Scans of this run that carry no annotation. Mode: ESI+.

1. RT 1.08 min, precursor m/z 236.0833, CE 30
56.459  4%
70.292  4%
83.602  4%
92.009  19%
92.014  5%
98.527  4%
117.736  5%
151.785  5%
180.255  5%
236.083  100%

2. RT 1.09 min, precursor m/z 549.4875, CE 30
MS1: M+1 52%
57.070  30%
81.070  34%
83.085  34%
92.011  32%
101.976  28%
120.105  27%
258.906  28%
350.199  27%
354.291  28%
549.486  100%

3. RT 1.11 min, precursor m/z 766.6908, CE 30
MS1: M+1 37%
69.070  85%
81.070  75%
83.085  75%
92.009  73%
95.086  81%
184.074  100%
454.344  67%
549.480  71%
573.752  75%
595.317  84%

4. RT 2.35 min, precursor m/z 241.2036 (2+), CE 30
58.065  100%
81.070  15%
84.081  8%
92.009  3%
102.127  4%
123.116  34%
140.143  11%
241.203  30%
342.263  65%
343.266  11%

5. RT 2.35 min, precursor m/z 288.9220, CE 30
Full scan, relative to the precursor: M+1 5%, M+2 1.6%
90.977  100%
220.934  13%

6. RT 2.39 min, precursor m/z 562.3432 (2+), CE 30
87.044  36%
89.059  100%
111.044  7%
131.070  7%
133.086  63%
155.069  8%
177.112  22%
195.122  7%
698.728  7%
746.162  7%

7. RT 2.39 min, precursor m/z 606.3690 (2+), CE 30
87.044  38%
89.059  100%
92.009  18%
111.044  11%
131.070  8%
133.085  67%
177.111  15%
192.564  8%
245.447  7%
653.278  8%

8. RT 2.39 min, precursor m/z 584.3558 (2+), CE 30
87.044  30%
89.060  100%
92.009  23%
111.044  10%
133.085  77%
160.818  9%
177.112  19%
250.555  10%
311.588  9%
794.607  11%

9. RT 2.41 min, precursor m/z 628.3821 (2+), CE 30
87.044  21%
89.059  100%
92.011  15%
133.085  85%
155.069  10%
162.923  10%
174.704  9%
177.112  22%
204.976  10%
625.656  10%

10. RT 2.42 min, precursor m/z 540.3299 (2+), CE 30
76.773  6%
87.044  25%
89.059  100%
92.009  9%
111.044  9%
113.060  9%
133.086  57%
177.111  17%
305.283  7%
448.009  8%

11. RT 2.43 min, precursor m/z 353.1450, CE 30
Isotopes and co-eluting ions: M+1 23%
80.948  7%
87.044  2%
89.913  2%
90.976  7%
91.054  6%
92.011  2%
107.947  2%
294.079  5%
309.906  2%
353.145  100%

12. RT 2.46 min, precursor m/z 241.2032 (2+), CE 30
58.065  100%
81.070  15%
84.080  6%
102.127  5%
123.116  33%
140.143  10%
241.203  33%
342.263  68%
343.266  8%

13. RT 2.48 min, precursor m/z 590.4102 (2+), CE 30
87.044  28%
89.059  100%
89.065  13%
101.059  15%
103.075  26%
133.085  55%
147.101  33%
177.112  17%
191.128  11%
745.820  10%

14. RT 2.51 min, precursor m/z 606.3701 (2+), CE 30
87.044  39%
89.059  100%
92.011  15%
111.044  10%
131.070  8%
133.086  83%
155.070  9%
175.096  9%
177.112  13%
190.023  7%

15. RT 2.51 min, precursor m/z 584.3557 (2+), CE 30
87.044  22%
89.059  100%
92.009  10%
111.043  8%
133.086  65%
177.112  16%
202.152  8%
283.175  9%
545.076  7%
1089.683  7%

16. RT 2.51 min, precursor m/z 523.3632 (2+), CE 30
87.044  18%
89.060  100%
92.010  46%
103.075  33%
133.086  89%
135.003  21%
147.102  19%
177.113  21%
846.374  20%
912.386  19%

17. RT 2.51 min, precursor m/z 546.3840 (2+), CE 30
87.044  23%
89.059  100%
101.059  23%
103.075  43%
133.086  59%
147.102  31%
177.113  21%
191.128  14%
214.746  9%
216.922  16%

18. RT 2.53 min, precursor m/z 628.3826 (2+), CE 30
87.044  14%
89.059  100%
92.009  11%
111.045  8%
133.085  59%
177.112  15%
881.825  7%
883.244  7%
889.892  7%
953.809  8%

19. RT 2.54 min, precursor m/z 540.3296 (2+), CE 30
87.044  22%
89.059  100%
101.059  9%
111.044  9%
113.060  10%
133.086  67%
177.113  13%
182.255  8%
260.897  9%
351.524  8%

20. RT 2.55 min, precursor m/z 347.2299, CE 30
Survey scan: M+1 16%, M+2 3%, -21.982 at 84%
60.056  1%
72.023  1%
92.010  2%
215.187  1%
347.233  100%

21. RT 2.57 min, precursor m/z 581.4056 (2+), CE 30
87.044  24%
89.059  100%
92.009  26%
103.076  32%
129.091  10%
133.086  55%
147.101  22%
177.112  18%
191.126  12%
667.020  10%

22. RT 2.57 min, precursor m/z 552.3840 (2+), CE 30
87.044  31%
89.059  100%
92.006  13%
92.012  16%
101.059  18%
103.075  28%
133.086  44%
147.101  16%
177.112  21%
424.420  10%

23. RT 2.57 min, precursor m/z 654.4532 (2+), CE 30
92.013  16%
101.060  41%
103.075  49%
133.086  100%
147.102  36%
177.112  38%
191.127  26%
228.866  18%
254.496  18%
319.404  21%

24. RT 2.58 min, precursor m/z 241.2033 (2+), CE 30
58.065  100%
81.070  15%
84.080  7%
102.127  10%
123.116  31%
140.143  11%
151.072  4%
241.203  33%
342.263  66%
343.267  9%

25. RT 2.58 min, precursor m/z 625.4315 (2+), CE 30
87.044  20%
89.059  100%
92.010  32%
101.060  14%
133.086  64%
147.101  19%
171.138  23%
177.112  18%
1109.680  12%
1181.741  13%

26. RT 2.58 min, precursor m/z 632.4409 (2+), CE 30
89.059  100%
92.007  11%
92.012  13%
101.059  32%
103.076  23%
129.090  11%
133.086  45%
147.101  26%
177.112  17%
191.127  10%

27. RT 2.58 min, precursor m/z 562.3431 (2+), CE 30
87.044  24%
89.059  100%
92.011  13%
111.044  11%
133.086  66%
147.101  8%
177.112  20%
199.096  7%
397.315  6%
786.034  7%

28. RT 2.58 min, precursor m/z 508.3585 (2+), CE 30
73.028  13%
87.044  17%
89.059  100%
92.010  20%
101.059  14%
103.075  31%
133.085  53%
147.101  30%
177.112  16%
205.143  15%

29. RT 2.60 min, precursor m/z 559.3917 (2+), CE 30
87.044  28%
89.059  100%
92.007  11%
101.059  19%
103.075  38%
129.091  14%
133.085  61%
147.101  25%
177.111  10%
191.127  17%

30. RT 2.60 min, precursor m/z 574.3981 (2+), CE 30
87.044  59%
89.059  100%
101.059  35%
103.039  11%
103.075  24%
133.086  66%
147.101  20%
177.112  18%
818.046  9%
1092.899  9%

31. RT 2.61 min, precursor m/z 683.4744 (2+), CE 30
101.059  28%
103.075  50%
133.085  100%
147.101  57%
164.154  22%
173.118  26%
177.112  26%
191.127  29%
554.889  21%
652.582  24%

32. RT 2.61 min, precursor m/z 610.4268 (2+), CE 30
87.044  31%
89.059  100%
92.006  18%
92.012  21%
101.059  28%
103.075  25%
133.086  56%
147.101  24%
191.127  20%
1140.534  15%

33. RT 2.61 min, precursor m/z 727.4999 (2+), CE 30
103.075  22%
133.086  100%
147.101  30%
177.112  30%
196.999  23%
214.799  23%
222.615  32%
263.965  26%
326.899  26%
1098.838  32%

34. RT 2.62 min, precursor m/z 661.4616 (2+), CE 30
92.007  23%
101.059  34%
103.075  48%
129.090  16%
133.085  100%
147.102  38%
191.127  22%
205.142  16%
339.402  13%
913.551  13%

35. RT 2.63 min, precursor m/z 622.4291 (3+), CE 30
133.084  100%
147.101  28%
163.247  21%
438.043  32%
484.439  31%
814.692  35%
1051.671  45%
1086.613  41%
1804.224  39%
1811.693  42%

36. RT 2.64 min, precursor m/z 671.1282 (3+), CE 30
145.122  30%
147.101  57%
177.111  100%
189.149  22%
191.127  40%
235.154  22%
249.169  20%
1050.445  22%
1305.767  24%
1342.312  23%

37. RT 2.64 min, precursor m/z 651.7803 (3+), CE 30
145.122  25%
147.101  57%
177.112  100%
191.127  54%
205.143  18%
235.154  33%
403.158  19%
630.419  19%
821.306  22%
1529.541  23%

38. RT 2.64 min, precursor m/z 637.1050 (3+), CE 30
133.086  100%
145.121  12%
147.101  36%
173.116  10%
177.111  43%
189.148  13%
191.127  32%
205.143  10%
337.217  10%
1109.097  12%

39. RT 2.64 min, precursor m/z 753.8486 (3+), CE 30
159.137  17%
173.118  16%
177.112  100%
189.147  17%
191.127  45%
205.143  19%
221.137  17%
235.155  18%
401.101  17%
459.421  16%

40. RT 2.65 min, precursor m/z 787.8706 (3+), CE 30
177.111  100%
189.148  43%
191.127  69%
203.164  19%
205.143  25%
221.138  39%
465.664  21%
483.251  20%
681.170  23%
1249.225  22%

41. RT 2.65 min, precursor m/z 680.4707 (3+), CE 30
145.122  67%
147.101  79%
159.137  15%
173.117  19%
177.112  100%
189.148  28%
191.127  63%
203.163  23%
205.143  19%
235.155  19%

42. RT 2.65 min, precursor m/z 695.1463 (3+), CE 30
145.122  75%
147.101  69%
159.137  25%
173.116  24%
177.111  100%
189.148  33%
191.127  83%
203.162  30%
205.143  30%
235.153  36%

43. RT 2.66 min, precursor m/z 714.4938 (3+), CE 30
147.101  60%
159.137  29%
177.111  100%
189.148  38%
191.127  58%
203.164  30%
205.143  19%
221.137  14%
235.153  26%
279.179  19%

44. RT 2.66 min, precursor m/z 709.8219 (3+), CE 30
147.102  53%
159.137  26%
161.116  18%
177.111  100%
189.148  40%
191.127  60%
203.163  21%
205.143  21%
221.138  17%
235.152  20%

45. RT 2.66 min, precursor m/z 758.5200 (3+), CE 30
159.137  36%
175.096  20%
177.111  100%
184.073  30%
189.148  37%
191.128  88%
203.163  36%
205.142  29%
221.137  21%
1323.419  20%

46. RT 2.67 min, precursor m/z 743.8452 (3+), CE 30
159.137  29%
173.116  13%
177.111  100%
189.148  29%
191.127  66%
203.164  18%
205.143  15%
221.137  21%
235.153  15%
1912.508  14%

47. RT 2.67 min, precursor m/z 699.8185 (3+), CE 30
145.122  71%
147.101  71%
159.137  37%
161.116  17%
177.111  100%
189.148  35%
191.127  57%
203.164  22%
205.143  21%
235.153  26%

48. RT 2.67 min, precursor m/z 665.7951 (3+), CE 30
145.122  69%
147.101  76%
159.138  45%
177.111  100%
189.148  44%
191.127  69%
203.164  28%
205.142  31%
235.153  27%
249.170  24%

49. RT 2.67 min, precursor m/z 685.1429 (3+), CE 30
145.122  83%
147.101  88%
159.137  38%
173.117  20%
177.112  100%
189.148  47%
191.127  67%
203.164  28%
205.143  29%
235.154  27%

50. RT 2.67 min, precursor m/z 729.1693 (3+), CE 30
159.137  35%
173.117  13%
177.111  100%
178.114  14%
189.148  37%
191.127  60%
203.163  23%
205.143  20%
235.153  22%
249.169  14%

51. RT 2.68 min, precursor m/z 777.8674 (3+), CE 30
161.117  30%
173.117  20%
177.111  100%
189.148  45%
191.127  73%
203.163  32%
205.142  31%
221.138  18%
235.153  24%
249.169  19%

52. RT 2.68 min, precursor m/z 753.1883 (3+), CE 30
159.137  42%
161.117  18%
177.111  100%
189.148  40%
191.127  64%
203.163  32%
205.143  23%
221.137  16%
235.153  32%
249.169  22%

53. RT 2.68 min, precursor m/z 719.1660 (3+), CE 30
159.138  38%
161.117  15%
175.132  13%
177.112  100%
189.147  29%
191.127  71%
203.164  29%
205.143  28%
221.138  18%
235.153  23%

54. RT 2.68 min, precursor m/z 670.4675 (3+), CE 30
145.122  75%
147.101  81%
159.138  46%
161.117  17%
177.111  100%
189.148  26%
191.127  72%
203.162  26%
205.142  24%
235.154  21%

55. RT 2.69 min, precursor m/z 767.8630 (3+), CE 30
159.137  45%
175.132  14%
177.112  100%
189.148  36%
191.127  64%
203.163  24%
205.143  22%
249.169  16%
1035.464  15%
1793.402  16%

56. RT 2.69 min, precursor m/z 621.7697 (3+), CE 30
131.106  12%
133.086  100%
145.122  31%
147.101  35%
159.138  23%
177.111  44%
189.148  15%
191.128  33%
203.162  13%
205.143  11%

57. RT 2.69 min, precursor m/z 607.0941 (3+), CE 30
129.090  12%
133.086  100%
145.122  31%
147.101  35%
159.138  20%
177.111  41%
189.148  15%
191.127  29%
203.164  11%
205.143  10%

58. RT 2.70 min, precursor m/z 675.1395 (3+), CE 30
145.122  79%
147.101  83%
159.138  55%
161.117  22%
177.111  100%
189.148  34%
191.127  72%
203.164  31%
205.143  30%
235.154  30%

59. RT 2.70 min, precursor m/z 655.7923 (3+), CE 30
145.122  73%
147.101  78%
159.138  47%
161.117  16%
177.111  100%
189.148  29%
191.128  64%
203.164  37%
205.143  21%
235.153  20%

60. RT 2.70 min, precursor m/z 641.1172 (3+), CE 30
133.086  100%
145.121  40%
147.101  45%
159.138  25%
177.111  44%
189.148  19%
191.127  37%
203.164  18%
205.143  15%
235.153  10%

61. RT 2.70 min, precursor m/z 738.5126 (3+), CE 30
159.138  60%
177.111  100%
189.148  38%
191.127  83%
203.163  38%
205.143  31%
235.153  34%
249.170  19%
1294.121  17%
1587.187  18%

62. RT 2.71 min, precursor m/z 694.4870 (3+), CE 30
145.122  77%
147.101  92%
159.138  73%
161.117  21%
177.111  100%
189.148  46%
191.127  85%
203.163  47%
205.143  34%
235.153  27%

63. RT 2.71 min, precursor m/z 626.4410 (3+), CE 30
131.106  17%
133.085  100%
145.122  41%
147.101  40%
159.138  30%
161.117  14%
177.111  41%
189.148  17%
191.127  39%
203.163  20%

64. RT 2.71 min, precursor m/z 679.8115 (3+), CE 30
145.122  74%
147.101  100%
159.138  57%
161.117  23%
177.111  100%
189.148  45%
191.127  83%
203.163  44%
205.143  30%
235.154  38%

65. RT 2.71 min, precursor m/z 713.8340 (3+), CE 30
147.101  100%
159.138  69%
161.117  22%
177.111  91%
189.148  39%
191.128  93%
203.164  50%
205.143  36%
221.138  18%
235.152  26%

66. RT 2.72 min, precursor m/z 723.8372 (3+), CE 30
159.138  59%
161.117  26%
173.116  19%
177.111  100%
189.148  34%
191.127  96%
203.163  42%
205.143  26%
235.152  22%
249.169  20%

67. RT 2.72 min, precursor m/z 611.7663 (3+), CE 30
129.090  12%
131.106  14%
133.086  100%
145.122  29%
147.101  44%
159.138  35%
177.111  40%
191.128  40%
203.164  23%
205.142  13%

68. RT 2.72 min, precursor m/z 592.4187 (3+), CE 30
133.086  100%
145.122  30%
147.101  47%
159.138  25%
177.111  45%
189.148  13%
191.127  35%
203.162  13%
205.143  18%
235.153  13%

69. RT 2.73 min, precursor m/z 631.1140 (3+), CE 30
131.107  14%
133.086  100%
145.122  45%
147.101  45%
159.138  35%
177.111  40%
189.148  21%
191.128  35%
203.163  21%
205.142  18%

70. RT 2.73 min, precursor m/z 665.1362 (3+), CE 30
145.122  65%
147.101  91%
159.138  55%
161.117  20%
177.112  100%
189.148  38%
191.127  94%
203.164  40%
205.143  43%
249.168  21%

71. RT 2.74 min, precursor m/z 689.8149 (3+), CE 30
145.122  79%
147.101  100%
159.137  64%
161.117  25%
177.112  86%
189.148  41%
191.127  82%
203.164  38%
205.143  32%
235.154  28%

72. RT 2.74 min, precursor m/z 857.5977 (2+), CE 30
129.090  20%
131.107  17%
133.086  100%
145.123  46%
147.100  44%
159.137  46%
177.112  37%
191.127  31%
203.164  31%
205.143  12%

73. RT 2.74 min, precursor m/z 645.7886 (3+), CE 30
133.086  100%
145.122  37%
147.101  46%
159.138  36%
177.112  45%
189.148  17%
191.127  36%
203.163  11%
205.143  18%
235.153  16%

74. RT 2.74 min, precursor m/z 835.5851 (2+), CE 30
129.090  15%
131.106  19%
133.086  100%
145.122  46%
147.101  38%
159.138  39%
177.111  34%
189.148  24%
191.127  34%
203.163  19%

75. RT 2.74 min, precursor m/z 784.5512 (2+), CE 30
131.106  20%
133.086  100%
145.122  53%
147.101  44%
159.138  49%
177.111  33%
184.073  16%
189.148  20%
191.127  31%
203.163  22%

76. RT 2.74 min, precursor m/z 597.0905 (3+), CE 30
131.106  14%
133.085  100%
145.122  36%
147.101  50%
159.138  38%
177.111  47%
189.148  16%
191.127  40%
203.163  23%
205.143  19%

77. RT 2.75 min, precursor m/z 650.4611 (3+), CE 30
145.122  82%
147.101  100%
159.138  74%
161.116  24%
177.111  89%
189.148  26%
191.128  92%
203.164  49%
205.143  30%
235.153  28%

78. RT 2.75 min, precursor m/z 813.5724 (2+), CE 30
129.091  12%
131.106  14%
133.086  100%
145.121  45%
147.101  45%
159.138  43%
177.111  29%
189.148  19%
191.127  16%
203.163  24%

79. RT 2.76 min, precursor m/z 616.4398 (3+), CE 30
133.085  100%
145.122  44%
147.101  54%
159.138  42%
161.116  14%
175.133  19%
177.111  34%
191.127  42%
203.164  17%
205.143  18%

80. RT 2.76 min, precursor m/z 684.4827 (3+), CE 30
145.123  53%
147.101  100%
159.137  67%
161.117  28%
177.111  75%
189.149  25%
191.127  80%
203.164  32%
205.143  47%
235.153  31%

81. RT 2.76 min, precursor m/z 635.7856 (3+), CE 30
131.106  16%
133.085  100%
145.122  43%
147.101  51%
159.138  38%
177.112  34%
189.148  14%
191.127  41%
203.164  26%
205.143  18%

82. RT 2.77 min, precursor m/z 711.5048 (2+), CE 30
101.060  33%
101.096  28%
103.075  55%
131.106  26%
133.086  100%
145.122  59%
147.101  44%
159.137  50%
177.112  27%
191.127  29%

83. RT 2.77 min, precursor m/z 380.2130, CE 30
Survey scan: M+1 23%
60.081  4%
102.127  100%
279.092  13%

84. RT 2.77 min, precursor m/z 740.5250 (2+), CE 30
103.075  74%
131.106  22%
133.086  100%
145.122  50%
147.101  64%
159.138  58%
177.112  32%
189.148  20%
191.127  38%
203.164  28%

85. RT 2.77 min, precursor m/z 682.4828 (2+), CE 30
101.059  36%
101.096  29%
103.075  63%
133.086  100%
145.122  35%
147.101  53%
159.137  44%
177.112  39%
191.127  20%
203.163  19%

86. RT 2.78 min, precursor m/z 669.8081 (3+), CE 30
145.121  73%
147.101  100%
159.138  81%
161.117  22%
177.111  83%
189.149  25%
191.127  76%
203.163  37%
205.143  37%
249.169  21%

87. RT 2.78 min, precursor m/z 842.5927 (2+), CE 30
131.106  17%
133.085  100%
145.122  52%
147.101  55%
159.138  65%
177.111  29%
191.127  40%
203.164  32%
205.142  17%
1162.602  18%

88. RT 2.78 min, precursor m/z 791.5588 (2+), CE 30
131.106  15%
133.086  100%
145.122  44%
147.101  57%
159.138  60%
161.117  19%
177.111  25%
189.148  20%
191.127  31%
205.143  17%

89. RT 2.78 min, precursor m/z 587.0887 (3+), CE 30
131.106  22%
133.086  100%
145.122  44%
147.101  59%
159.138  54%
161.117  20%
177.111  46%
191.127  46%
203.163  27%
205.143  26%

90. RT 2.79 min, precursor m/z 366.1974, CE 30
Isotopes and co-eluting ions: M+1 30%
88.112  100%
279.092  45%

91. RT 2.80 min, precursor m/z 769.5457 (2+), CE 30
117.091  19%
129.091  22%
131.106  24%
133.085  100%
145.122  49%
147.102  61%
159.138  64%
189.148  18%
191.127  25%
203.163  19%

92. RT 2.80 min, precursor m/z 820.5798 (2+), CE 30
131.106  23%
133.086  100%
145.122  54%
147.101  55%
159.138  71%
177.111  36%
191.127  27%
203.163  28%
205.142  23%
549.487  33%

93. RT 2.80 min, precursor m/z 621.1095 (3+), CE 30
131.106  15%
133.086  100%
145.121  33%
147.101  51%
159.138  48%
177.111  35%
191.127  36%
203.163  24%
205.143  23%
235.154  13%

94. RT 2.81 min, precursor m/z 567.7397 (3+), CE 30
133.086  100%
145.122  29%
147.101  57%
159.137  43%
177.111  33%
189.148  15%
191.127  33%
205.143  18%
678.885  16%
956.654  16%

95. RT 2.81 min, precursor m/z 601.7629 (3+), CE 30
133.086  100%
145.121  27%
147.101  56%
159.138  45%
161.116  13%
177.111  36%
189.149  16%
191.127  50%
205.142  29%
235.155  14%

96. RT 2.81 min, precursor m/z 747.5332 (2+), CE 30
103.075  85%
115.112  25%
131.107  26%
133.086  100%
145.122  56%
147.101  66%
159.137  58%
177.113  28%
191.127  35%
203.164  33%

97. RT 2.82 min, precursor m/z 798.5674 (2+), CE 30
131.106  21%
133.085  100%
145.121  58%
147.101  63%
159.138  94%
177.112  38%
189.148  22%
191.127  36%
203.163  23%
1388.011  22%

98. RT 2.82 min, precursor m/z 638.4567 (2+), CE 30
89.059  100%
101.060  17%
101.096  18%
103.075  36%
115.112  15%
133.085  45%
145.122  23%
147.101  32%
159.137  29%
177.113  15%

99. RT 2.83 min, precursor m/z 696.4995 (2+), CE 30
101.060  39%
101.096  35%
103.075  83%
133.086  100%
145.122  42%
147.102  59%
159.138  65%
177.113  28%
191.127  33%
203.165  23%

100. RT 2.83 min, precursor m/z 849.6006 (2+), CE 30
133.086  100%
145.122  44%
147.101  38%
159.138  81%
177.111  34%
191.127  30%
203.163  34%
871.634  24%
1080.687  21%
1591.325  22%

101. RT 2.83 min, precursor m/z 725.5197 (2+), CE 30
101.059  48%
101.096  42%
103.075  84%
131.106  28%
133.085  100%
145.122  86%
147.101  80%
159.137  81%
191.128  46%
203.165  32%

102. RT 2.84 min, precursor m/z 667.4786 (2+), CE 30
101.059  30%
101.096  32%
103.075  72%
133.085  100%
145.122  29%
147.101  55%
159.138  56%
161.117  19%
177.112  19%
203.163  20%

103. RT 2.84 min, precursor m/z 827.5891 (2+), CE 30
133.085  100%
145.121  74%
147.101  54%
159.137  85%
177.111  31%
191.127  44%
205.142  22%
307.213  25%
862.647  24%
938.746  25%

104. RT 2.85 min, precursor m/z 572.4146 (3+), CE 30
131.106  23%
133.086  100%
145.122  51%
147.101  77%
159.138  78%
161.117  16%
177.111  32%
191.127  41%
203.163  35%
205.143  27%

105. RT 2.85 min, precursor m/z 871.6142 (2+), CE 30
133.086  100%
145.122  51%
147.101  62%
159.137  65%
191.127  41%
461.438  45%
508.929  38%
1220.183  50%
1529.262  49%
1594.215  60%

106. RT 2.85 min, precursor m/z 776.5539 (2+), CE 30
133.085  96%
145.122  46%
147.101  67%
159.138  100%
177.112  32%
191.127  40%
203.164  37%
205.143  31%
235.152  22%
1526.606  22%

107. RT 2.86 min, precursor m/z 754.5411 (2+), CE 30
131.106  32%
133.086  99%
145.122  51%
147.101  78%
159.138  100%
161.117  23%
189.148  22%
191.128  39%
203.165  30%
1340.514  21%

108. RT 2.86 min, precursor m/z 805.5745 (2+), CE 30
129.090  30%
131.105  32%
133.086  76%
145.122  38%
147.101  61%
159.138  100%
177.112  31%
191.127  40%
203.164  46%
996.307  37%

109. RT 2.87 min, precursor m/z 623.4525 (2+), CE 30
89.059  100%
101.059  17%
101.096  22%
103.075  49%
115.112  15%
133.086  43%
145.122  32%
147.101  25%
159.137  35%
203.163  14%

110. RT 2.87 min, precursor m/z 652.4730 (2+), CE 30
92.008  34%
101.059  55%
101.096  57%
103.075  95%
133.085  76%
145.122  94%
147.101  75%
159.137  100%
191.127  59%
203.165  42%

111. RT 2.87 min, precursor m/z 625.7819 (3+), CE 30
133.086  100%
145.122  27%
147.101  80%
159.137  42%
177.111  39%
191.127  56%
205.144  32%
296.058  19%
454.584  18%
938.371  22%

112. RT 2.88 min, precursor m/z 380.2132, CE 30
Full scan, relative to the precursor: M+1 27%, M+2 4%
60.081  4%
102.127  100%
279.093  13%

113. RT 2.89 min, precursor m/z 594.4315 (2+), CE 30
87.044  25%
89.059  100%
101.059  20%
101.096  33%
103.075  46%
133.086  47%
145.122  30%
147.100  37%
159.137  30%
191.128  19%

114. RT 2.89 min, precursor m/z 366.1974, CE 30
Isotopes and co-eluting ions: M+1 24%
88.112  100%
279.094  44%

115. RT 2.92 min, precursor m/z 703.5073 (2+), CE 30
101.096  25%
103.075  100%
133.086  77%
145.122  47%
147.101  58%
159.137  74%
161.117  27%
177.088  25%
177.112  27%
191.127  36%

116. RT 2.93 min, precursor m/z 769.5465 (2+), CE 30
117.091  52%
133.086  100%
145.122  46%
147.101  82%
159.138  74%
177.112  64%
327.169  44%
896.792  49%
940.614  47%
1403.915  45%

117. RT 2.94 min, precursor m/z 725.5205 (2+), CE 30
103.075  92%
115.112  51%
131.106  34%
133.086  100%
145.122  39%
147.101  72%
159.138  94%
161.118  47%
189.149  41%
205.143  47%

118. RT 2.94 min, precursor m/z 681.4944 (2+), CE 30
101.060  29%
101.096  29%
103.075  100%
117.090  23%
133.086  58%
145.122  36%
147.101  51%
159.137  95%
191.128  31%
205.143  23%

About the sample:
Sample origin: Mus musculus
Acquired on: Thermo Q Exactive Orbitrap
Genotype: wild type
Strain: 3T3-L1
Material: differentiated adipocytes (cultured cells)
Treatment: odd-chain fatty acid mix (FA 15:0, FA 17:0)
Dose: 100 uM
Time: 96 h
Dataset: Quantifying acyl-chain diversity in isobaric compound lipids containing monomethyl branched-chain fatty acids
